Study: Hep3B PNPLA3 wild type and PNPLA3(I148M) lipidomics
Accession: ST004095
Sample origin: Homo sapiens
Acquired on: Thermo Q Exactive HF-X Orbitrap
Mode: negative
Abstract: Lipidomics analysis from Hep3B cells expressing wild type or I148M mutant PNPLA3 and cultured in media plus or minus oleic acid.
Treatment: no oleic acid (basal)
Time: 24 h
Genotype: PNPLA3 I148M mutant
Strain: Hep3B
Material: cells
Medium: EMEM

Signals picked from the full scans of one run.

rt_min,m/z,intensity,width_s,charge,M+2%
9.90,953.529,1.8e5,7,-,-
9.90,1155.483,7.9e4,6,-,-
9.90,895.534,5.9e4,6,-,-
9.90,218.877,5.1e4,12,-,-
9.90,221.878,4.9e4,28,-,-
9.90,840.622,4.4e4,10,-,-
9.92,762.505,3.0e5,7,1,-
9.92,922.612,5.9e4,9,-,-
9.92,737.578,5.5e4,11,-,-
9.92,901.507,5.2e4,5,-,-
9.93,315.254,3.7e4,6,-,-
9.95,629.443,3.5e4,8,-,-
9.96,804.479,2.0e5,8,-,-
9.96,754.465,1.6e5,9,1,-
9.96,872.469,8.4e4,8,1,-
9.96,800.474,7.0e4,7,-,-
9.96,756.519,6.6e4,6,-,-
9.96,736.589,5.4e4,14,-,-
9.96,384.935,4.9e4,10,-,-
9.98,763.562,2.1e5,9,1,-
9.98,718.482,2.0e5,6,-,-
9.98,822.452,8.3e4,11,-,-
9.98,850.485,8.1e4,6,-,-
9.98,664.478,6.4e4,7,-,-
9.98,232.986,6.4e4,17,-,-
9.99,314.112,3.5e4,11,-,-
10.01,927.525,4.3e4,5,-,-
10.01,936.518,4.1e4,11,-,-
10.01,316.948,4.1e4,9,-,-
10.02,780.481,8.0e4,18,1,-
10.02,619.467,6.9e4,5,-,-
10.02,242.995,5.6e4,9,-,-
10.02,280.983,5.6e4,7,-,-
10.02,595.325,4.5e4,5,-,-
10.02,264.934,4.5e4,9,-,-
10.04,676.492,8.1e4,14,1,-
10.04,816.502,6.2e4,13,-,-
10.05,383.353,7.2e4,22,-,-
10.05,748.572,4.5e4,11,-,-
10.05,842.631,3.9e4,5,-,-
10.05,229.108,3.5e4,6,-,-
10.07,785.536,1.1e5,8,1,-
10.07,529.390,8.6e4,7,-,-
10.07,1109.695,8.5e4,5,-,-
10.08,759.563,2.6e5,13,1,-
10.08,730.548,1.4e5,7,1,-
10.08,766.529,9.8e4,16,-,-
10.08,1297.763,8.0e4,4,1,-
10.08,830.497,7.8e4,9,-,-
10.10,1028.508,1.2e5,12,-,-
10.10,1138.663,6.3e4,12,-,-
10.10,1090.478,6.1e4,8,-,-
10.11,1604.089,3.2e5,9,1,-
10.11,817.689,1.2e5,11,-,-
10.11,814.517,1.1e5,9,-,-
10.11,1022.490,1.0e5,13,1,-
10.11,1672.080,7.4e4,5,1,-
10.11,938.525,6.8e4,16,-,-
10.11,344.979,6.0e4,16,-,-
10.11,206.013,4.9e4,6,-,-
10.11,206.392,4.4e4,9,-,-
10.13,824.109,1.4e5,12,-,-
10.13,824.967,1.1e5,12,2,-
10.13,206.136,1.0e5,12,-,-
10.13,1554.074,5.9e4,12,-,-
10.13,818.677,5.2e4,4,-,-
10.13,454.434,4.5e4,12,-,-
10.14,954.503,2.1e5,12,1,-
10.14,845.519,1.7e5,6,1,-
10.14,214.514,1.5e5,7,-,-
10.14,926.592,1.3e5,11,1,-
10.14,1630.106,1.1e5,10,1,-
10.14,841.534,9.4e4,13,-,-
10.14,206.142,8.6e4,15,-,-
10.14,864.566,5.9e4,9,-,-
10.16,824.454,2.8e5,9,1,-
10.16,796.517,2.4e5,14,-,-
10.16,961.523,1.2e5,15,-,-
10.16,831.648,1.0e5,22,-,-
10.16,1029.510,7.4e4,8,-,-
10.16,986.536,5.7e4,4,-,-
10.16,206.387,5.5e4,10,-,-
10.17,1848.214,1.6e5,6,1,74
10.17,724.495,6.6e4,8,-,-
10.17,280.983,5.6e4,5,-,-
10.19,356.144,4.3e4,23,-,-
10.20,795.519,1.7e5,10,-,-
10.20,908.507,9.7e4,10,-,-
10.20,854.573,7.0e4,5,-,-
10.20,851.515,6.7e4,4,-,-
10.20,841.630,5.8e4,10,-,-
10.22,830.520,7.3e4,8,-,-
10.23,871.534,3.1e5,11,1,-
10.23,980.517,7.8e4,6,-,-
10.25,918.549,3.0e5,15,1,-
10.25,214.135,1.6e5,114,-,-
10.26,872.468,1.9e5,7,1,-
10.26,1516.038,1.6e5,8,1,-
10.26,940.455,8.6e4,6,-,-
10.26,313.238,7.4e4,22,-,-
